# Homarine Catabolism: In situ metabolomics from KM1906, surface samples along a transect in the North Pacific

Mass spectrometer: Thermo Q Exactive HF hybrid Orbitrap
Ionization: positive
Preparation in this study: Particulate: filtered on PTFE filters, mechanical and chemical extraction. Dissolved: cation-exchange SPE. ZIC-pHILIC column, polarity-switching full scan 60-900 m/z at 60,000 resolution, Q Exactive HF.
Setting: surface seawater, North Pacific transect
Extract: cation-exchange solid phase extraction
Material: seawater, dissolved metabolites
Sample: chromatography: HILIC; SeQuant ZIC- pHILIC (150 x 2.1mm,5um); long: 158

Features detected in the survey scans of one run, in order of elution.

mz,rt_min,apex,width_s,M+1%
97.051,9.97,2.4e4,18,-
261.144,9.97,2.1e4,40,-
125.082,9.97,2.0e4,33,-
153.091,9.97,1.7e4,18,-
84.081,9.97,1.7e4,40,-
89.060,9.97,1.7e4,41,-
105.070,9.97,1.6e4,6,-
73.040,9.97,1.6e4,11,-
396.395,9.97,1.5e4,6,-
143.045,9.98,4.0e4,12,-
182.045,9.98,3.2e4,13,-
382.130,9.98,3.0e4,125,-
86.097,9.98,2.9e4,16,-
131.082,9.98,2.2e4,7,-
353.936,9.98,2.2e4,20,-
106.066,9.98,2.2e4,15,-
430.025,9.98,2.1e4,36,-
166.975,9.98,2.1e4,51,-
136.062,9.98,2.0e4,52,-
198.149,9.98,1.9e4,20,-
102.055,9.98,1.7e4,16,-
252.046,9.98,1.5e4,10,-
212.033,10.00,4.4e4,60,-
144.081,10.00,2.4e4,13,-
289.176,10.00,2.2e4,9,-
101.079,10.00,1.9e4,25,-
314.147,10.00,1.9e4,57,-
239.128,10.00,1.8e4,20,-
174.113,10.00,1.8e4,18,-
381.298,10.00,1.7e4,6,-
155.107,10.00,1.7e4,48,-
128.144,10.00,1.6e4,8,-
147.081,10.00,1.5e4,11,-
159.065,10.00,1.5e4,29,-
239.026,10.01,3.6e4,17,-
354.994,10.01,2.0e4,16,-
130.134,10.01,1.9e4,47,-
196.061,10.03,3.8e4,13,-
158.081,10.03,1.7e4,7,-
360.852,10.03,1.6e4,32,-
82.066,10.03,1.5e4,7,-
108.045,10.04,2.4e4,19,-
229.118,10.04,1.8e4,10,-
290.035,10.04,1.8e4,13,-
384.359,10.04,1.7e4,78,-
129.102,10.04,1.6e4,5,-
117.139,10.04,1.5e4,9,-
113.071,10.06,2.2e4,24,-
116.053,10.06,1.9e4,42,-
165.058,10.07,2.8e4,12,-
217.118,10.09,1.6e4,8,-
182.964,10.09,1.6e4,5,-
158.118,10.10,1.9e4,25,-
313.996,10.12,4.6e4,151,-
291.069,10.12,2.1e4,46,-
154.050,10.14,7.4e4,14,-
101.108,10.14,3.8e4,118,-
205.068,10.14,2.5e4,16,-
188.027,10.14,2.5e4,67,-
224.113,10.14,2.4e4,23,-
174.998,10.14,2.3e4,20,-
128.107,10.14,1.9e4,111,-
202.108,10.14,1.6e4,9,-
136.039,10.15,2.5e4,9,-
218.045,10.15,2.3e4,14,-
256.166,10.15,1.8e4,5,-
98.061,10.15,1.6e4,12,-
257.037,10.17,3.0e4,16,-
297.973,10.17,1.9e4,18,-
218.139,10.17,1.7e4,18,-
318.028,10.17,1.6e4,43,-
173.081,10.17,1.6e4,12,-
125.082,10.17,1.5e4,10,-
315.984,10.18,2.0e4,15,-
147.077,10.18,1.7e4,16,-
304.248,10.18,1.6e4,32,-
243.109,10.18,1.6e4,15,-
151.097,10.18,1.6e4,8,-
105.034,10.20,1.7e4,70,-
299.943,10.21,1.8e4,63,-
241.004,10.21,1.5e4,19,-
291.965,10.23,1.9e4,17,-
251.223,10.23,1.7e4,31,-
299.067,10.23,1.5e4,13,-
316.188,10.24,3.5e4,49,-
170.154,10.24,1.5e4,60,-
160.982,10.26,3.0e4,20,-
195.077,10.28,2.4e4,19,-
227.266,10.28,1.7e4,20,-
107.086,10.29,1.5e4,13,-
90.056,10.31,9.0e4,17,-
188.948,10.32,1.8e4,16,-
182.964,10.32,1.6e4,11,-
193.134,10.32,1.5e4,34,-
200.968,10.34,2.9e4,84,-
204.106,10.34,2.4e4,19,-
164.092,10.35,2.8e4,16,-
77.039,10.35,2.3e4,5,-
200.092,10.35,2.2e4,15,-
456.883,10.35,1.8e4,24,-
162.076,10.37,2.5e4,17,-
120.085,10.37,1.6e4,13,-
290.035,10.38,1.8e4,34,-
214.984,10.40,2.6e4,113,-
159.077,10.40,2.5e4,17,-
209.154,10.42,1.5e4,10,-
134.081,10.43,5.5e4,17,-
141.955,10.43,3.8e4,19,-
157.097,10.43,1.7e4,25,-
120.066,10.46,7.0e4,19,-
141.114,10.46,5.9e4,199,-
108.081,10.46,1.8e4,48,-
322.867,10.46,1.7e4,50,-
196.976,10.46,1.7e4,62,-
203.103,10.48,3.0e4,33,-
174.994,10.48,1.8e4,58,-
212.165,10.48,1.6e4,15,-
176.128,10.49,5.7e4,15,-
176.092,10.49,4.1e4,76,-
274.910,10.49,1.6e4,50,-
245.021,10.53,2.9e4,15,-
164.029,10.53,1.9e4,15,-
129.957,10.53,1.5e4,47,-
267.002,10.54,3.3e4,16,-
381.298,10.54,1.5e4,24,-
240.065,10.56,1.7e4,13,-
241.004,10.56,1.5e4,5,-
223.038,10.57,2.9e4,16,-
66.035,10.57,1.9e4,18,-
244.061,10.60,1.8e4,10,-
250.128,10.60,1.6e4,17,-
254.004,10.62,2.0e4,15,-
239.128,10.62,1.6e4,24,-
211.071,10.63,1.9e4,11,-
318.896,10.63,1.8e4,37,-
335.978,10.65,4.6e4,120,-
156.991,10.65,3.0e4,145,-
210.930,10.65,2.4e4,36,-
422.870,10.65,1.9e4,59,-
298.909,10.65,1.6e4,35,-
479.864,10.67,1.9e4,41,-
153.091,10.67,1.7e4,31,-
165.068,10.67,1.5e4,23,-
208.935,10.68,3.8e4,113,-
175.108,10.68,1.8e4,13,-
130.134,10.68,1.7e4,40,-
158.081,10.68,1.6e4,57,-
198.950,10.68,1.5e4,33,-
477.869,10.70,1.8e4,44,-
253.148,10.70,1.7e4,9,-
107.061,10.71,3.9e4,7,-
131.082,10.71,1.6e4,21,-
134.097,10.71,1.6e4,25,-
96.045,10.73,5.8e4,26,-
96.056,10.73,5.1e4,14,-
85.051,10.73,4.9e4,11,-
120.056,10.73,4.8e4,15,-
123.056,10.73,3.7e4,9,-
69.045,10.73,3.7e4,17,-
97.051,10.73,2.4e4,7,-
360.852,10.73,1.7e4,35,-
164.981,10.73,1.5e4,52,-
155.107,10.73,1.5e4,31,-
277.098,10.74,2.6e4,101,-
121.051,10.74,2.0e4,5,-
125.082,10.74,2.0e4,33,-
360.181,10.74,1.7e4,11,-
318.939,10.74,1.6e4,39,-
70.041,10.76,2.4e4,12,-
124.040,10.76,2.3e4,83,-
354.994,10.76,1.9e4,18,-
230.077,10.76,1.8e4,9,-
375.117,10.76,1.7e4,10,-
128.107,10.77,1.7e4,25,-
115.087,10.79,1.5e4,11,-
216.096,10.81,3.6e4,7,-
189.087,10.81,2.0e4,18,-
334.090,10.81,1.9e4,52,-
73.085,10.81,1.9e4,35,-
456.883,10.81,1.7e4,15,-
133.061,10.81,1.6e4,42,-
136.062,10.81,1.5e4,41,-
106.972,10.82,2.1e4,71,-
252.046,10.82,1.6e4,54,-
142.996,10.82,1.5e4,36,-
110.072,10.84,5.8e4,38,-
77.039,10.84,3.3e4,30,-
155.118,10.84,1.6e4,17,-
130.061,10.84,1.5e4,11,-
84.058,10.85,3.1e4,39,-
197.056,10.85,2.1e4,9,-
164.971,10.85,1.7e4,7,-
251.985,10.85,1.6e4,124,-
436.343,10.85,1.6e4,23,-
189.985,10.87,1.9e4,14,-
128.144,10.87,1.7e4,12,-
128.082,10.87,1.5e4,11,-
147.074,10.88,2.7e4,14,-
117.055,10.88,2.0e4,16,-
94.042,10.88,1.6e4,8,-
107.086,10.88,1.6e4,37,-
191.111,10.88,1.6e4,32,-
214.004,10.90,6.2e4,16,-
171.074,10.90,3.8e4,13,-
215.038,10.90,3.6e4,16,-
134.100,10.90,3.1e4,15,-
249.013,10.90,2.8e4,11,-
278.012,10.90,2.3e4,19,-
154.025,10.90,2.0e4,13,-
151.097,10.90,2.0e4,7,-
314.147,10.90,1.8e4,37,-
222.113,10.90,1.8e4,12,-
212.165,10.90,1.7e4,14,-
156.077,10.91,7.7e4,26,-
288.060,10.93,2.0e4,13,-
227.263,10.93,1.9e4,41,-
245.113,10.94,8.1e4,15,-
177.030,10.94,4.2e4,17,-
279.975,10.94,2.6e4,18,-
243.002,10.94,2.5e4,19,-
254.101,10.94,2.5e4,10,-
181.122,10.94,2.2e4,185,-
246.099,10.94,2.0e4,42,-
176.007,10.94,2.0e4,12,-
256.166,10.94,1.7e4,94,-
169.122,10.94,1.7e4,19,-
188.948,10.94,1.7e4,53,-
174.994,10.94,1.6e4,21,-
89.060,10.94,1.5e4,12,-
179.056,10.96,4.4e4,19,-
213.074,10.96,3.5e4,14,-
332.985,10.96,2.6e4,17,-
325.033,10.96,2.4e4,11,-
243.109,10.96,2.1e4,17,-
273.958,10.96,1.5e4,14,-
171.051,10.98,3.8e4,15,-
132.066,10.98,3.7e4,18,-
129.041,10.98,2.5e4,17,-
197.096,10.98,1.9e4,18,-
234.070,10.98,1.6e4,20,-
222.950,10.98,1.6e4,35,-
369.958,10.99,1.9e4,19,-
198.149,10.99,1.8e4,49,-
100.040,10.99,1.5e4,21,-
212.040,11.01,4.1e4,17,-
343.055,11.01,3.4e4,15,-
133.080,11.01,2.9e4,14,-
162.076,11.02,2.0e4,11,-
250.047,11.02,1.8e4,15,-
117.139,11.04,1.6e4,14,-
282.995,11.04,1.5e4,9,-
159.076,11.05,2.8e4,14,-
276.978,11.05,2.0e4,18,-
134.081,11.05,1.5e4,14,-
116.053,11.05,1.5e4,7,-
556.843,11.07,2.6e4,25,-
357.099,11.07,2.0e4,55,-
258.916,11.07,1.5e4,6,-
230.916,11.08,2.9e4,106,-
124.041,11.08,2.4e4,89,-
196.061,11.08,2.1e4,41,-
140.037,11.08,1.5e4,16,-
220.925,11.10,1.6e4,22,-
381.298,11.12,1.5e4,20,-
151.062,11.13,7.9e4,15,-
63.064,11.13,3.0e4,166,-
234.040,11.13,2.6e4,19,-
198.950,11.13,1.7e4,33,-
256.059,11.13,1.5e4,13,-
129.066,11.15,3.4e4,14,-
354.099,11.15,3.1e4,40,-
322.867,11.15,2.4e4,34,-
392.961,11.15,1.9e4,22,-
354.994,11.15,1.8e4,20,-
141.983,11.16,1.6e4,15,-
73.085,11.16,1.6e4,8,-
353.936,11.16,1.6e4,23,-
216.097,11.18,4.0e4,11,-
301.885,11.18,1.5e4,17,-
210.998,11.19,9.9e4,18,-
552.871,11.19,2.3e4,13,-
318.896,11.19,2.0e4,33,-
122.072,11.19,1.7e4,29,-
212.165,11.19,1.6e4,29,-
102.067,11.19,1.5e4,7,-
232.980,11.21,3.7e4,16,-
252.025,11.21,2.1e4,23,-
294.877,11.21,2.0e4,99,-
89.060,11.21,1.7e4,29,-
318.939,11.24,1.9e4,19,-
176.034,11.24,1.8e4,7,-
105.034,11.26,1.5e4,9,-
219.936,11.27,1.6e4,24,-
210.930,11.27,1.6e4,24,-
96.081,11.30,9.8e4,200,-
294.952,11.30,9.6e4,170,-
194.045,11.30,5.8e4,18,-
380.859,11.30,1.9e4,20,-
374.853,11.30,1.9e4,22,-
479.864,11.30,1.6e4,13,-
170.154,11.30,1.5e4,22,-
338.870,11.32,3.8e4,70,-
416.847,11.32,3.8e4,36,-
296.918,11.32,1.7e4,14,-
217.004,11.32,1.6e4,23,-
378.862,11.33,5.4e4,24,-
157.029,11.33,3.7e4,17,-
360.852,11.33,1.8e4,51,-
60.058,11.35,4.7e4,111,-
84.045,11.35,3.0e4,21,-
165.068,11.35,2.1e4,85,-
282.118,11.35,1.9e4,11,-
390.965,11.35,1.5e4,13,-
304.900,11.37,1.7e4,35,-
148.061,11.37,1.6e4,15,-
162.984,11.38,2.8e4,145,-
238.986,11.38,2.1e4,56,-
146.092,11.40,8.1e4,16,-
206.102,11.40,4.5e4,22,-
169.058,11.40,2.7e4,17,-
120.066,11.40,2.2e4,36,-
556.842,11.40,1.7e4,6,-
159.065,11.40,1.7e4,22,-
172.097,11.40,1.7e4,26,-
107.086,11.40,1.5e4,25,-
284.295,11.40,1.5e4,7,-
158.118,11.40,1.5e4,37,-
139.027,11.41,5.7e4,63,-
101.116,11.43,2.4e4,25,-
333.129,11.43,2.3e4,12,-
83.086,11.43,1.8e4,30,-
153.077,11.43,1.7e4,35,-
130.134,11.43,1.6e4,15,-
319.930,11.43,1.5e4,23,-
161.009,11.44,2.8e4,34,-
133.061,11.44,2.5e4,22,-
97.065,11.44,1.8e4,16,-
189.087,11.44,1.7e4,22,-
204.087,11.46,2.7e4,15,-
124.041,11.46,2.2e4,19,-
433.033,11.46,1.6e4,17,-
230.175,11.46,1.6e4,18,-
179.064,11.47,1.6e4,45,-
155.043,11.49,2.9e4,20,-
564.985,11.49,1.7e4,13,-
168.029,11.49,1.6e4,16,-
314.147,11.49,1.6e4,4,-
432.030,11.51,7.5e4,16,-
530.993,11.51,3.7e4,19,-
705.104,11.51,3.7e4,12,34
556.989,11.51,3.3e4,17,-
89.035,11.51,1.7e4,74,-
139.050,11.51,1.7e4,60,-
202.180,11.51,1.7e4,98,-
151.097,11.51,1.6e4,14,-
153.091,11.51,1.6e4,80,-
352.059,11.52,8.7e4,17,-
419.001,11.52,8.4e4,17,-
398.023,11.52,3.6e4,16,-
416.051,11.52,2.9e4,18,38
634.966,11.52,2.9e4,10,-
570.985,11.52,2.7e4,17,-
749.068,11.52,2.3e4,10,-
476.000,11.52,2.1e4,19,-
161.129,11.52,2.1e4,38,-
648.962,11.52,1.9e4,16,-
384.359,11.52,1.8e4,17,-
412.993,11.52,1.8e4,18,-
430.996,11.54,5.0e4,16,-
391.012,11.54,2.7e4,17,-
415.018,11.54,2.6e4,18,-
765.071,11.54,2.6e4,11,-
227.261,11.54,1.8e4,18,-
92.071,11.54,1.7e4,219,-
103.051,11.55,2.8e4,20,-
304.248,11.55,1.8e4,33,-
578.971,11.55,1.5e4,15,-
473.056,11.57,1.5e4,11,-
509.011,11.58,4.4e4,17,-
727.086,11.58,3.7e4,12,-
496.979,11.58,2.4e4,21,-
452.977,11.58,2.3e4,19,-
377.043,11.58,2.2e4,11,-
66.035,11.60,1.5e4,38,-
227.257,11.60,1.5e4,15,-
374.041,11.61,3.2e4,16,-
106.972,11.63,2.2e4,93,-
142.996,11.63,1.6e4,6,-
309.108,11.63,1.5e4,9,-
117.066,11.66,4.3e4,17,-
179.011,11.66,2.0e4,21,-
356.881,11.68,1.0e5,157,-
278.995,11.68,2.7e4,48,-
72.045,11.68,1.9e4,41,-
182.045,11.69,1.8e4,15,-
352.909,11.71,2.2e4,34,-
219.936,11.71,1.6e4,40,-
129.066,11.72,1.6e4,13,-
296.918,11.72,1.6e4,11,-
98.060,11.72,1.5e4,10,-
